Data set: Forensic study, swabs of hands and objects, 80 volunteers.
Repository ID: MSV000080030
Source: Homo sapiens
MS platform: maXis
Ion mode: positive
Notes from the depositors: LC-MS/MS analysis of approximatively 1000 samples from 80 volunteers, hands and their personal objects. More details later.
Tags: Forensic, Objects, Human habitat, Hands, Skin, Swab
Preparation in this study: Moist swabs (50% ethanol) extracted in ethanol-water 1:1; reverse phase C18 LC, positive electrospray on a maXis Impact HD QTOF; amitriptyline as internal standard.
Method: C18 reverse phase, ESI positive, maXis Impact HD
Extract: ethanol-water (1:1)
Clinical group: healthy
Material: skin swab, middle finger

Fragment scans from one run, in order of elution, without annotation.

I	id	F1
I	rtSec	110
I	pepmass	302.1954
1) 102.0898=0.71
2) 114.0954=0.38
3) 128.1210=0.37
4) 153.0204=0.36
5) 199.1490=0.38
6) 263.0766=0.57
7) 286.0812=0.37
8) 286.1283=0.36
9) 300.2359=0.47
10) 302.1953=1.00

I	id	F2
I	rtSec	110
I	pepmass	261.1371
1) 125.0969=0.71
2) 132.0990=0.64
3) 139.0763=0.65
4) 159.0065=0.63
5) 180.0920=0.67
6) 199.0640=0.69
7) 217.1120=0.72
8) 237.0671=0.61
9) 240.1839=0.65
10) 243.1165=1.00

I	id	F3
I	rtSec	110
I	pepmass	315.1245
1) 105.0560=0.39
2) 113.0975=0.38
3) 139.1443=0.31
4) 149.0588=1.00
5) 149.0966=0.30
6) 166.0821=0.30
7) 169.0982=0.37
8) 196.0918=0.46
9) 204.0289=0.30
10) 217.0768=0.30

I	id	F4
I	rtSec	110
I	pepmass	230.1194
1) 97.9907=0.58
2) 113.9595=0.58
3) 116.0273=0.65
4) 118.0863=0.90
5) 171.0841=0.59
6) 175.1038=0.61
7) 183.1128=1.00
8) 193.0860=0.57
9) 202.1366=0.57
10) 205.0325=0.58

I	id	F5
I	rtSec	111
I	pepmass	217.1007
1) 97.1071=0.60
2) 105.0417=0.53
3) 110.0258=0.50
4) 111.0425=0.61
5) 113.9616=0.58
6) 144.0748=0.68
7) 175.0748=0.59
8) 176.1180=0.53
9) 183.1039=0.86
10) 217.1022=1.00

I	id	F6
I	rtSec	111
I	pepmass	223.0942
1) 123.9611=0.57
2) 139.9967=0.44
3) 143.9999=0.61
4) 159.9630=0.45
5) 170.0845=0.45
6) 181.9214=0.43
7) 186.0657=0.53
8) 195.1243=0.59
9) 210.0555=0.43
10) 223.0940=1.00

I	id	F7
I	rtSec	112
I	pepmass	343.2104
1) 105.0356=0.49
2) 114.0890=0.49
3) 163.0736=1.00
4) 183.0966=0.79
5) 192.9975=0.39
6) 223.0661=0.50
7) 257.1433=0.42
8) 324.0792=0.40
9) 325.1573=0.41
10) 327.1498=0.43

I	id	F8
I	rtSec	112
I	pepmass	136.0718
1) 91.0574=0.42
2) 129.0000=0.22
3) 129.1581=0.10
4) 136.0707=1.00

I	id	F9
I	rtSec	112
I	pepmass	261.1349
1) 97.0660=1.00
2) 100.9646=0.72
3) 114.0551=0.68
4) 121.0328=0.82
5) 132.1026=0.66
6) 172.0501=0.70
7) 180.0201=0.86
8) 181.0751=0.86
9) 231.9953=0.87
10) 239.0638=0.67

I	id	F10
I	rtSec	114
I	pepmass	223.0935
1) 178.1181=0.57
2) 181.9831=0.47
3) 182.0662=0.43
4) 186.0305=0.43
5) 188.1214=0.44
6) 200.1265=0.46
7) 211.0767=0.58
8) 211.1518=0.47
9) 220.1306=0.61
10) 223.0955=1.00

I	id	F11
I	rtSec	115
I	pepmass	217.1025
1) 121.0591=0.76
2) 122.0300=0.86
3) 125.9834=0.97
4) 127.0769=1.00
5) 144.0740=0.82
6) 146.9008=0.87
7) 153.9365=0.96
8) 162.0089=0.76
9) 196.1309=0.87
10) 213.9543=0.93

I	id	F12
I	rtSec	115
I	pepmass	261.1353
1) 132.0998=0.26
2) 159.0869=0.16
3) 160.0713=0.14
4) 171.1025=0.13
5) 198.1770=0.14
6) 215.0813=0.22
7) 242.0702=0.16
8) 243.1633=0.17
9) 245.0641=0.17
10) 261.1322=1.00

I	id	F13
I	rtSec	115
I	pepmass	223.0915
1) 101.0546=0.43
2) 156.9629=0.52
3) 171.0583=0.44
4) 188.0861=0.50
5) 192.0407=0.43
6) 201.0614=0.45
7) 201.1263=0.50
8) 205.0896=0.42
9) 209.0227=0.49
10) 223.0935=1.00

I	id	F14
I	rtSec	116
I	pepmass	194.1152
1) 87.0476=0.33
2) 89.0617=0.35
3) 99.0780=0.39
4) 135.0431=0.38
5) 144.9583=0.39
6) 146.9950=0.32
7) 161.0133=0.37
8) 175.0409=0.34
9) 181.1689=0.35
10) 194.1180=1.00

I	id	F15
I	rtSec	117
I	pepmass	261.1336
1) 86.0938=0.46
2) 130.0466=0.31
3) 143.1069=0.33
4) 201.0838=0.35
5) 220.8863=0.28
6) 243.1178=0.27
7) 245.0701=0.29
8) 250.9020=0.28
9) 257.1912=0.30
10) 261.1323=1.00

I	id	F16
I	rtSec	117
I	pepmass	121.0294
1) 84.9621=0.37
2) 92.0198=0.17
3) 97.0328=0.74
4) 97.9946=0.69
5) 102.0331=0.80
6) 102.9719=0.92
7) 106.0322=0.84
8) 111.0395=1.00
9) 116.0016=0.68

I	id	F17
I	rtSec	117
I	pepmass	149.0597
1) 84.9548=0.44
2) 107.0417=0.43
3) 122.0168=0.47
4) 126.0481=0.75
5) 132.0067=0.60
6) 136.9908=0.61
7) 137.0303=0.58
8) 138.0491=0.46
9) 145.0396=0.75
10) 149.0595=1.00

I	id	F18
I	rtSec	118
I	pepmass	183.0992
1) 97.9656=0.41
2) 113.9639=0.43
3) 121.0438=0.26
4) 122.0168=0.24
5) 138.0188=0.24
6) 141.1045=0.22
7) 141.9599=0.42
8) 159.9663=0.76
9) 165.0864=0.33
10) 183.0982=1.00

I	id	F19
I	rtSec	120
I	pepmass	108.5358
1) 87.0025=0.09
2) 97.5171=0.26
3) 98.0223=0.24
4) 98.5123=1.00
5) 98.6571=0.10
6) 98.8902=0.10

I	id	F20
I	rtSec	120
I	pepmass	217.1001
1) 84.9567=0.42
2) 97.9672=0.41
3) 99.0464=0.44
4) 113.9682=0.50
5) 121.0658=0.41
6) 144.0814=0.76
7) 161.0941=0.54
8) 174.0869=0.51
9) 199.1353=0.45
10) 217.0967=1.00

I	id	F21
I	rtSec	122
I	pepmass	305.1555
1) 85.0446=0.75
2) 114.1316=0.83
3) 121.0789=0.75
4) 122.0322=0.65
5) 183.0656=0.77
6) 219.0923=0.67
7) 258.1583=1.00
8) 259.0662=0.71
9) 274.1448=0.67
10) 276.1430=0.90

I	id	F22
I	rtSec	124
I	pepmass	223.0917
1) 86.0965=1.00
2) 91.0519=0.72
3) 97.9673=0.85
4) 131.0881=0.75
5) 140.1029=0.63
6) 145.0973=0.72
7) 149.0193=0.66
8) 152.0509=0.99
9) 156.0627=0.88
10) 158.9743=0.66

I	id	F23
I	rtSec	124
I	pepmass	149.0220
1) 108.9839=0.47
2) 113.9640=0.61
3) 117.9044=0.29
4) 130.9402=0.37
5) 131.0881=0.44
6) 131.9952=0.91
7) 138.0190=1.00
8) 139.0672=0.17
9) 149.0226=1.00

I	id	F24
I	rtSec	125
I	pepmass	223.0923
1) 112.9941=0.25
2) 120.0770=0.22
3) 139.0461=0.27
4) 159.9717=0.24
5) 166.0491=0.29
6) 172.0530=0.30
7) 180.0604=0.26
8) 194.9859=0.25
9) 207.0645=0.27
10) 223.0961=1.00

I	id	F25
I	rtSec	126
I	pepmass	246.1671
1) 99.0801=0.31
2) 132.0247=0.28
3) 132.0526=0.30
4) 150.0256=0.31
5) 153.0649=0.37
6) 172.9721=0.30
7) 200.0312=0.29
8) 202.1383=0.35
9) 228.0192=0.29
10) 246.1641=1.00

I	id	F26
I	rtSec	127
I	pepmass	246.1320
1) 81.0702=0.91
2) 86.0209=0.78
3) 99.0642=0.85
4) 149.0605=0.87
5) 161.0008=1.00
6) 185.1101=0.83
7) 200.1301=0.97
8) 233.0445=0.80
9) 238.1031=0.88
10) 246.1300=0.91

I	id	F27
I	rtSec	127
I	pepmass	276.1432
1) 140.1175=0.60
2) 157.0974=0.55
3) 160.0563=0.53
4) 162.0357=1.00
5) 202.0848=0.58
6) 204.9844=0.60
7) 214.0913=0.55
8) 243.1293=0.53
9) 256.8442=0.57
10) 257.1405=0.59

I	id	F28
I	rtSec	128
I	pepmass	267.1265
1) 132.0960=0.31
2) 133.0551=0.34
3) 191.0423=0.34
4) 209.0877=0.37
5) 211.0945=0.38
6) 222.0701=0.31
7) 249.1423=0.30
8) 251.1639=0.40
9) 253.0830=0.35
10) 267.1303=1.00

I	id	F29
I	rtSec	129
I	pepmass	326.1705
1) 95.0827=0.22
2) 123.0424=0.23
3) 165.1079=0.20
4) 179.0988=0.23
5) 181.0835=0.22
6) 227.0136=0.21
7) 235.0031=0.20
8) 246.0393=0.22
9) 280.1642=0.75
10) 326.1747=1.00

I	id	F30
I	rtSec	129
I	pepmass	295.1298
1) 95.0827=0.46
2) 102.0543=0.58
3) 120.0808=0.48
4) 134.0544=0.55
5) 136.0728=1.00
6) 145.0532=0.45
7) 166.0855=0.66
8) 205.0927=0.45
9) 259.1124=0.46
10) 278.2350=0.47

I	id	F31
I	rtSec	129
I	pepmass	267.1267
1) 85.0686=0.33
2) 86.0449=0.32
3) 91.0557=0.32
4) 143.1214=0.29
5) 164.0292=0.44
6) 175.0752=0.31
7) 207.0589=0.33
8) 249.0938=0.35
9) 255.0538=0.42
10) 267.1260=1.00

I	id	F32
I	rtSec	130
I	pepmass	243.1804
1) 127.0838=0.47
2) 136.0735=0.48
3) 181.0488=0.56
4) 183.1411=0.47
5) 193.1322=0.48
6) 209.0258=0.50
7) 219.0235=0.56
8) 220.9990=0.47
9) 222.0701=0.54
10) 243.1820=1.00

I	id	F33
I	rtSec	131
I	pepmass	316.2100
1) 110.9788=0.21
2) 149.0580=0.19
3) 170.0503=0.20
4) 174.0771=0.18
5) 176.0908=0.23
6) 194.0515=0.18
7) 216.1234=0.44
8) 242.0425=0.18
9) 299.1420=0.18
10) 316.2107=1.00

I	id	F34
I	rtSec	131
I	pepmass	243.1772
1) 102.0905=1.00
2) 117.0511=0.31
3) 123.1201=0.87
4) 124.0211=0.31
5) 125.0971=0.32
6) 137.0979=0.29
7) 144.1004=0.36
8) 171.1103=0.29
9) 183.0979=0.31
10) 233.0870=0.31

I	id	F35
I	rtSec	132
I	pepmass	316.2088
1) 102.0903=0.35
2) 115.0445=0.37
3) 115.0937=0.31
4) 146.9637=0.34
5) 149.0592=0.62
6) 159.0661=0.48
7) 167.0702=0.32
8) 216.1223=0.66
9) 275.1200=0.35
10) 316.2104=1.00

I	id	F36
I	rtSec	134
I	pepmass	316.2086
1) 121.0682=0.35
2) 149.0590=0.67
3) 159.1145=0.35
4) 174.0849=0.36
5) 179.1039=0.38
6) 209.0727=0.52
7) 216.1238=0.65
8) 283.0402=0.36
9) 297.1490=0.36
10) 316.2092=1.00

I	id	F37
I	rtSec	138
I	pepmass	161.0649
1) 84.9788=0.34
2) 108.0397=0.33
3) 115.0810=0.42
4) 125.0128=0.37
5) 126.0418=0.39
6) 143.0686=1.00
7) 148.0552=0.41
8) 150.0501=0.38
9) 158.0484=0.41
10) 161.0616=0.70

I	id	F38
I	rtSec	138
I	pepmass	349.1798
1) 94.0814=0.20
2) 99.0525=0.22
3) 115.0874=0.22
4) 137.0632=0.22
5) 163.1445=0.20
6) 185.0810=0.64
7) 191.0726=0.21
8) 228.0645=0.20
9) 235.0581=0.22
10) 349.1838=1.00

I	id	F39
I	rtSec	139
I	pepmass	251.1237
1) 84.0795=0.12
2) 127.1443=0.12
3) 133.0899=0.12
4) 171.0376=0.12
5) 193.0835=0.12
6) 198.0680=0.13
7) 209.0804=0.12
8) 211.1290=0.11
9) 227.0207=0.14
10) 251.1224=1.00

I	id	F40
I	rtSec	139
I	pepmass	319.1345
1) 85.0245=0.30
2) 184.0622=0.47
3) 209.0799=0.29
4) 236.0606=0.33
5) 284.1316=0.29
6) 288.1162=0.29
7) 302.0890=0.29
8) 317.1196=0.43
9) 317.2053=0.29
10) 319.1359=1.00

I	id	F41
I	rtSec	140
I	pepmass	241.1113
1) 101.0567=0.43
2) 111.0396=0.62
3) 131.1040=0.39
4) 159.0996=0.39
5) 163.1494=0.41
6) 181.0498=1.00
7) 181.0800=0.78
8) 182.0919=0.41
9) 197.1298=0.68
10) 237.0522=0.41

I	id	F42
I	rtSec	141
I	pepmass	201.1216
1) 97.0682=1.00
2) 109.0988=0.87
3) 123.0910=0.81
4) 148.0237=0.78
5) 148.1882=0.74
6) 159.1147=0.77
7) 160.9833=0.95
8) 181.0595=0.90
9) 182.0881=0.76
10) 185.0832=0.82

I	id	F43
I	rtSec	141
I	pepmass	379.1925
1) 100.0421=0.17
2) 104.0481=0.16
3) 223.0251=0.15
4) 227.1107=0.16
5) 248.1048=0.15
6) 313.0742=0.17
7) 318.2235=0.21
8) 323.2111=0.15
9) 327.0284=0.14
10) 379.1902=1.00

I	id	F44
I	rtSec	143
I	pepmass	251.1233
1) 121.0395=0.11
2) 130.0975=0.12
3) 149.0968=0.13
4) 154.0230=0.12
5) 158.0506=0.11
6) 180.0763=0.12
7) 187.0380=0.11
8) 233.1263=0.14
9) 242.0517=0.11
10) 251.1223=1.00

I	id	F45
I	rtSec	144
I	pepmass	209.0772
1) 97.0701=0.26
2) 117.0854=0.26
3) 130.0612=0.33
4) 149.0920=0.29
5) 163.0579=0.31
6) 163.0782=0.31
7) 165.0949=0.31
8) 174.0009=0.28
9) 191.0365=0.29
10) 209.0778=1.00

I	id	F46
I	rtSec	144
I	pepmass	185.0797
1) 109.0647=0.24
2) 121.0614=0.25
3) 125.0622=0.26
4) 133.0687=0.26
5) 140.0440=0.30
6) 143.9893=0.24
7) 154.0601=0.37
8) 162.0391=0.24
9) 167.1111=0.30
10) 185.0771=1.00

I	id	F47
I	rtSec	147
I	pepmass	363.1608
1) 109.0731=0.22
2) 114.0596=0.22
3) 120.0902=0.28
4) 132.1075=0.22
5) 213.0746=0.22
6) 261.1537=0.22
7) 269.0900=0.22
8) 271.0567=0.32
9) 305.1624=0.59
10) 363.1611=1.00

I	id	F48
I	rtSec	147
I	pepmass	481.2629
1) 251.1276=0.27
2) 267.1140=0.10
3) 267.1565=0.12
4) 279.1233=0.10
5) 283.1490=0.14
6) 293.0842=0.10
7) 315.0576=0.10
8) 315.1214=0.09
9) 465.1783=0.11
10) 481.2612=1.00

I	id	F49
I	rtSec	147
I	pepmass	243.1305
1) 86.0979=0.47
2) 95.0497=0.31
3) 109.1089=0.35
4) 132.0993=0.50
5) 193.0642=0.32
6) 197.1236=0.39
7) 207.1349=0.32
8) 209.1128=0.44
9) 220.0926=0.35
10) 243.1285=1.00

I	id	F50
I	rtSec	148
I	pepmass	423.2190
1) 133.0550=0.22
2) 181.1209=0.12
3) 183.0361=0.14
4) 205.0698=0.11
5) 220.8630=0.11
6) 226.1230=0.13
7) 234.1383=0.13
8) 345.1461=0.13
9) 400.0454=0.12
10) 423.2174=1.00

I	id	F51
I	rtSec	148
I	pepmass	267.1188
1) 89.0561=0.20
2) 98.0873=0.22
3) 139.0789=0.25
4) 167.0496=0.20
5) 202.1228=0.20
6) 221.1496=0.21
7) 244.0197=0.24
8) 244.1936=0.24
9) 249.1099=0.22
10) 267.1195=1.00

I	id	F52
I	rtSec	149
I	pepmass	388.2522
1) 133.0822=0.46
2) 149.0955=0.27
3) 163.1137=0.33
4) 177.1107=0.48
5) 189.1256=0.36
6) 203.1357=0.24
7) 207.1353=0.56
8) 371.2290=1.00
9) 372.2337=0.29
10) 388.2575=0.69

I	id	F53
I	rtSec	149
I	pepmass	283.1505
1) 99.0413=0.36
2) 147.0808=0.25
3) 177.0903=0.28
4) 179.0560=0.25
5) 209.1089=0.38
6) 249.0729=0.30
7) 249.1113=0.38
8) 255.1075=0.28
9) 261.1276=0.26
10) 283.1493=1.00

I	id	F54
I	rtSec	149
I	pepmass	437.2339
1) 166.0080=0.18
2) 219.1497=0.16
3) 231.0972=0.17
4) 251.1268=0.23
5) 253.1335=0.23
6) 283.1404=0.17
7) 309.0978=0.17
8) 334.1990=0.20
9) 435.1378=0.20
10) 437.2371=1.00

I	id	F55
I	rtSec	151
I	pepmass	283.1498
1) 109.1021=0.25
2) 189.1316=0.23
3) 202.0745=0.23
4) 205.0809=0.31
5) 227.0803=0.24
6) 251.0862=0.30
7) 265.1376=0.28
8) 265.2456=0.43
9) 281.1253=0.30
10) 283.1525=1.00

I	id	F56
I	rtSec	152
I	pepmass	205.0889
1) 128.0264=0.13
2) 141.0893=0.18
3) 142.0552=0.16
4) 159.0968=0.22
5) 161.0625=0.40
6) 172.0578=0.13
7) 183.0789=0.54
8) 184.0753=0.18
9) 187.0936=0.40
10) 205.0886=1.00

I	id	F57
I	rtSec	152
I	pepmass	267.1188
1) 86.0982=0.22
2) 166.9491=0.23
3) 183.0787=0.25
4) 187.0743=0.29
5) 207.0497=0.28
6) 219.1032=0.38
7) 240.9515=0.27
8) 247.1030=0.22
9) 249.1116=1.00
10) 257.1208=0.32

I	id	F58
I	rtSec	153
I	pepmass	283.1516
1) 101.0645=0.16
2) 175.0723=0.14
3) 197.0674=0.16
4) 199.0930=0.13
5) 223.1328=0.15
6) 230.1310=0.14
7) 242.1350=0.17
8) 265.1412=0.20
9) 280.0811=0.14
10) 283.1480=1.00

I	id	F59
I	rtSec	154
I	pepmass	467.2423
1) 209.1030=0.30
2) 215.1452=0.27
3) 231.1279=0.24
4) 249.1053=0.24
5) 281.1345=0.51
6) 283.1462=0.58
7) 284.1498=0.32
8) 446.8651=0.24
9) 465.2340=0.28
10) 467.2428=1.00

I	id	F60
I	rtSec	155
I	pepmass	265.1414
1) 89.0562=0.39
2) 111.0437=0.54
3) 175.0710=0.46
4) 193.0478=0.40
5) 204.0788=0.40
6) 206.1019=0.41
7) 208.0155=0.41
8) 235.1007=0.41
9) 249.1133=1.00
10) 265.1450=0.95

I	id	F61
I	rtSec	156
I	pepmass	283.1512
1) 102.0322=0.17
2) 113.1336=0.18
3) 125.0616=0.18
4) 137.1445=0.17
5) 145.0502=0.17
6) 154.0502=0.18
7) 190.1008=0.18
8) 202.1062=0.41
9) 252.1239=0.21
10) 283.1504=1.00

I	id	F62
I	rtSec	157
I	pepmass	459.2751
1) 89.0587=0.37
2) 133.0842=0.63
3) 137.0305=0.34
4) 140.1170=0.35
5) 177.1082=1.00
6) 177.1309=0.35
7) 191.1022=0.41
8) 203.0689=0.50
9) 210.1067=0.40
10) 210.1481=0.37

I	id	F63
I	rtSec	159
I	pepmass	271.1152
1) 87.0862=0.11
2) 93.0718=0.14
3) 115.0724=0.13
4) 151.1082=0.17
5) 193.0533=0.17
6) 206.0761=0.11
7) 214.0100=0.12
8) 227.1047=0.12
9) 263.1008=0.14
10) 271.1136=1.00

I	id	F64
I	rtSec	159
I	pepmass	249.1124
1) 157.0839=0.61
2) 167.1047=0.41
3) 175.0989=0.31
4) 184.1216=0.36
5) 191.1027=0.35
6) 213.1106=0.73
7) 218.0273=0.30
8) 226.2846=0.46
9) 231.1209=1.00
10) 249.1136=0.79

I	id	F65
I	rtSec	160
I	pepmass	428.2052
1) 104.1057=0.44
2) 166.0877=0.17
3) 184.0757=0.35
4) 194.0628=0.18
5) 219.1501=0.27
6) 227.1228=0.16
7) 233.1085=0.16
8) 251.1263=0.22
9) 281.1141=0.17
10) 428.2013=1.00

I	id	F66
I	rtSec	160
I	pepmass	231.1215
1) 139.1118=0.32
2) 154.0652=0.21
3) 156.0157=0.25
4) 157.0898=0.26
5) 160.1395=0.22
6) 213.0602=0.22
7) 213.1124=0.32
8) 214.1788=0.27
9) 222.0850=0.21
10) 231.1178=1.00

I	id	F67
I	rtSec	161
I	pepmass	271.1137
1) 124.0810=0.40
2) 174.0641=0.41
3) 175.0017=0.42
4) 182.0801=1.00
5) 191.1165=0.39
6) 206.1275=0.41
7) 212.0169=0.43
8) 237.0861=0.41
9) 249.1141=0.45
10) 253.1274=0.43

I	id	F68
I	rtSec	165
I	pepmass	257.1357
1) 114.0639=0.20
2) 163.0760=0.25
3) 173.1370=0.21
4) 182.0828=0.21
5) 193.1381=0.39
6) 199.0795=0.18
7) 210.1483=0.18
8) 225.0515=0.19
9) 239.1321=0.23
10) 257.1353=1.00

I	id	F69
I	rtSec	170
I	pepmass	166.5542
1) 84.9604=0.51
2) 85.0612=0.52
3) 95.0866=0.48
4) 123.0787=0.42
5) 129.0296=0.38
6) 143.9883=0.44
7) 149.9989=0.60
8) 151.0940=0.40
9) 154.0552=0.57
10) 162.0063=1.00

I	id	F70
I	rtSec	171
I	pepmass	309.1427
1) 139.0459=0.09
2) 169.1242=0.09
3) 181.0450=0.11
4) 188.0724=0.07
5) 275.1529=0.09
6) 276.0670=0.07
7) 292.1147=0.09
8) 293.1364=0.09
9) 307.1545=0.08
10) 309.1423=1.00

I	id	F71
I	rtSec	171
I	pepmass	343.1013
1) 159.0242=0.30
2) 181.0451=1.00
3) 182.0525=0.29
4) 185.1668=0.28
5) 193.0525=0.37
6) 213.1544=0.52
7) 236.0848=0.34
8) 319.0745=0.30
9) 325.1469=0.29
10) 343.0982=0.52

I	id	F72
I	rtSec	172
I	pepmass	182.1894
1) 95.0846=0.16
2) 97.9712=0.17
3) 113.9614=0.17
4) 117.0338=0.15
5) 139.0764=0.20
6) 150.0596=0.19
7) 159.9724=0.17
8) 161.0637=0.16
9) 171.0868=0.16
10) 182.1877=1.00

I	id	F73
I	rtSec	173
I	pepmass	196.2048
1) 83.0873=0.09
2) 93.0679=0.10
3) 97.9948=0.10
4) 110.9789=0.09
5) 114.1293=0.11
6) 153.0527=0.11
7) 153.0945=0.09
8) 156.1373=0.10
9) 179.0748=0.11
10) 196.2073=1.00

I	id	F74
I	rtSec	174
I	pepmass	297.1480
1) 137.0585=0.64
2) 155.0958=0.76
3) 193.1141=0.65
4) 211.0859=0.77
5) 213.0718=0.69
6) 232.0201=0.64
7) 237.0934=0.68
8) 239.0864=0.75
9) 273.0404=0.75
10) 279.1378=1.00

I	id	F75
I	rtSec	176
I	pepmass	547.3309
1) 115.9590=0.41
2) 116.0789=0.38
3) 132.0594=0.46
4) 133.0850=0.60
5) 177.1109=1.00
6) 285.1283=0.69
7) 307.1443=0.48
8) 337.1143=0.40
9) 440.6807=0.47
10) 547.3359=0.90

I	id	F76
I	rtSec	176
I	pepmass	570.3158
1) 129.1064=0.22
2) 177.0561=0.22
3) 230.1314=0.21
4) 239.0919=0.33
5) 291.0401=0.22
6) 293.1113=0.30
7) 299.1490=0.22
8) 373.1199=0.23
9) 550.2856=0.21
10) 570.3149=1.00

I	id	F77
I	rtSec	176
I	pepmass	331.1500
1) 95.0905=0.62
2) 230.9040=0.77
3) 235.0944=0.76
4) 259.1144=0.84
5) 269.1714=0.63
6) 279.0878=0.73
7) 283.0905=0.66
8) 311.0928=1.00
9) 327.1685=0.62
10) 329.2097=0.90

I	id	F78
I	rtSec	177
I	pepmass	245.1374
1) 97.0989=0.14
2) 128.0784=0.13
3) 157.0999=0.13
4) 158.1031=0.13
5) 171.0976=0.18
6) 173.0452=0.14
7) 208.1070=0.13
8) 211.1339=0.20
9) 227.1234=0.22
10) 245.1352=1.00

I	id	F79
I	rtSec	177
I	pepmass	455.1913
1) 86.1113=0.13
2) 90.0569=0.19
3) 120.0683=0.12
4) 145.0493=0.13
5) 151.0435=0.34
6) 239.0886=1.00
7) 240.0923=0.23
8) 303.0294=0.14
9) 394.2106=0.12
10) 437.1988=0.12

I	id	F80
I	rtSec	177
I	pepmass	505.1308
1) 89.0599=0.44
2) 109.0710=0.43
3) 191.1348=0.61
4) 201.1179=0.41
5) 209.1495=0.42
6) 261.1792=0.49
7) 384.0501=0.38
8) 418.1740=0.37
9) 459.2631=0.37
10) 505.1292=1.00

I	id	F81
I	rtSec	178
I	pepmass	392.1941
1) 98.9733=0.20
2) 111.0753=0.18
3) 172.0609=0.43
4) 176.0077=0.20
5) 260.1469=1.00
6) 261.1483=0.40
7) 263.1075=0.19
8) 275.0675=0.27
9) 355.2436=0.19
10) 392.1902=1.00

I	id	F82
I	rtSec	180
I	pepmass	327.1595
1) 133.0716=0.53
2) 137.0602=1.00
3) 151.0681=0.39
4) 155.1030=0.41
5) 183.1046=0.57
6) 186.0497=0.40
7) 188.0998=0.39
8) 189.0902=0.47
9) 287.0845=0.45
10) 325.1634=0.56

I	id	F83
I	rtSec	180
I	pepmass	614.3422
1) 97.1014=0.14
2) 175.1330=0.14
3) 211.0989=0.13
4) 262.0762=0.13
5) 267.1560=0.25
6) 334.9955=0.14
7) 369.2302=0.15
8) 387.1573=0.15
9) 449.2894=0.14
10) 614.3398=1.00

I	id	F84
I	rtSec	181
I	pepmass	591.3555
1) 93.0295=0.38
2) 133.0834=0.73
3) 292.2404=0.45
4) 309.1388=0.52
5) 309.1801=0.54
6) 349.1766=0.43
7) 444.2513=0.47
8) 445.2658=0.38
9) 472.6678=0.38
10) 591.3468=1.00

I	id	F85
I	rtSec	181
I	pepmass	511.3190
1) 167.0682=0.09
2) 181.0482=0.27
3) 182.0516=0.08
4) 199.0546=0.06
5) 265.1339=0.07
6) 267.1550=1.00
7) 268.1570=0.25
8) 282.0910=0.05
9) 317.1353=0.05
10) 509.2580=0.10

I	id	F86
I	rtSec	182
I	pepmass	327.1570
1) 89.0598=0.65
2) 137.0591=1.00
3) 151.0702=0.62
4) 163.0767=0.52
5) 177.1194=0.45
6) 183.1328=0.43
7) 295.1259=0.45
8) 301.1342=0.75
9) 325.2010=0.65
10) 327.1524=0.72

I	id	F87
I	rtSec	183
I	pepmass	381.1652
1) 138.0868=0.54
2) 208.1560=0.50
3) 210.0791=0.51
4) 213.1646=0.50
5) 267.1537=0.67
6) 281.1207=0.67
7) 345.1301=1.00
8) 349.1725=0.49
9) 363.1528=0.80
10) 379.1991=0.50

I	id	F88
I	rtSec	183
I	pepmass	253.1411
1) 149.0289=0.18
2) 168.0791=0.20
3) 171.0949=0.19
4) 171.1255=0.24
5) 172.1418=0.19
6) 187.0491=0.19
7) 230.0923=0.19
8) 243.0613=0.20
9) 249.1548=0.19
10) 253.1406=1.00

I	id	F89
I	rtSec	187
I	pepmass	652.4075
1) 201.1232=0.43
2) 283.1535=0.43
3) 307.1616=0.60
4) 351.1640=0.62
5) 353.2004=0.55
6) 354.0921=0.47
7) 388.1901=0.52
8) 393.2013=0.44
9) 582.1922=0.46
10) 652.4083=1.00

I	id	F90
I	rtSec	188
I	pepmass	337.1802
1) 122.0430=0.23
2) 153.0941=0.21
3) 156.1339=0.35
4) 193.0803=0.32
5) 195.0520=0.23
6) 269.0599=0.22
7) 273.0790=0.22
8) 318.1020=0.22
9) 335.1722=0.36
10) 337.1786=1.00

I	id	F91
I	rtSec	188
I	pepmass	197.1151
1) 105.0303=0.52
2) 123.0818=0.78
3) 151.0769=0.90
4) 154.0496=0.54
5) 155.0334=0.58
6) 167.0775=0.64
7) 184.0726=0.63
8) 187.0637=1.00
9) 188.0477=0.54
10) 197.1174=0.75

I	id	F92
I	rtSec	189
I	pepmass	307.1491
1) 97.9927=0.15
2) 151.0450=0.14
3) 153.0538=0.19
4) 223.8448=0.14
5) 227.1553=0.16
6) 247.1316=0.12
7) 275.0737=0.15
8) 283.7394=0.13
9) 291.1268=0.14
10) 307.1490=1.00

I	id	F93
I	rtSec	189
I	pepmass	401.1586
1) 167.0720=1.00
2) 184.0486=0.50
3) 209.1204=0.63
4) 231.0812=0.56
5) 245.0661=0.42
6) 323.1229=0.53
7) 330.1146=0.56
8) 337.1601=0.42
9) 399.2203=0.54
10) 401.1582=0.59

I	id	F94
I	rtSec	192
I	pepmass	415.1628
1) 205.0895=0.22
2) 225.1035=0.22
3) 227.0617=0.36
4) 227.1199=0.31
5) 245.0672=0.47
6) 263.0786=0.78
7) 381.7002=0.30
8) 410.9689=0.21
9) 413.2226=0.22
10) 415.1658=1.00

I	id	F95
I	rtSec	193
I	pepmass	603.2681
1) 153.0526=0.12
2) 181.0500=0.15
3) 227.0563=0.33
4) 245.0730=0.46
5) 258.1298=0.11
6) 263.0751=0.30
7) 283.2109=0.12
8) 315.1209=0.14
9) 415.1602=1.00
10) 416.1646=0.27

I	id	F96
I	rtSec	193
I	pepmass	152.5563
1) 81.0702=0.54
2) 95.0440=0.47
3) 98.9733=0.47
4) 107.0480=0.50
5) 109.0660=1.00
6) 121.0263=0.87
7) 126.0283=0.40
8) 135.0505=0.48
9) 135.0759=0.43
10) 135.1059=0.43

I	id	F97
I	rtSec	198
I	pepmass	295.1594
1) 127.1129=0.68
2) 133.0613=0.99
3) 184.0272=0.62
4) 210.1020=0.54
5) 211.1332=0.59
6) 259.1560=0.62
7) 259.2872=0.57
8) 261.1053=0.62
9) 279.1372=1.00
10) 293.1333=0.57

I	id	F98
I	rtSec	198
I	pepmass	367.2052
1) 99.0504=0.90
2) 101.0626=0.70
3) 107.0788=0.76
4) 163.1088=0.79
5) 209.0947=0.76
6) 227.1316=0.80
7) 349.2077=0.86
8) 351.1512=0.85
9) 358.1291=0.70
10) 365.2007=1.00

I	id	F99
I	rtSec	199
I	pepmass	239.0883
1) 99.0445=0.13
2) 109.0669=0.13
3) 181.1049=0.12
4) 203.0707=0.14
5) 205.0528=0.14
6) 211.0944=0.14
7) 217.9803=0.12
8) 220.1782=0.18
9) 223.1289=0.13
10) 239.0898=1.00

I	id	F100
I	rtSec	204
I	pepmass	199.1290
1) 89.0542=0.08
2) 106.9883=0.09
3) 137.0590=0.25
4) 145.0492=0.09
5) 156.1362=0.12
6) 160.0612=0.11
7) 183.1500=0.33
8) 186.0957=0.10
9) 188.0779=0.10
10) 199.1303=1.00
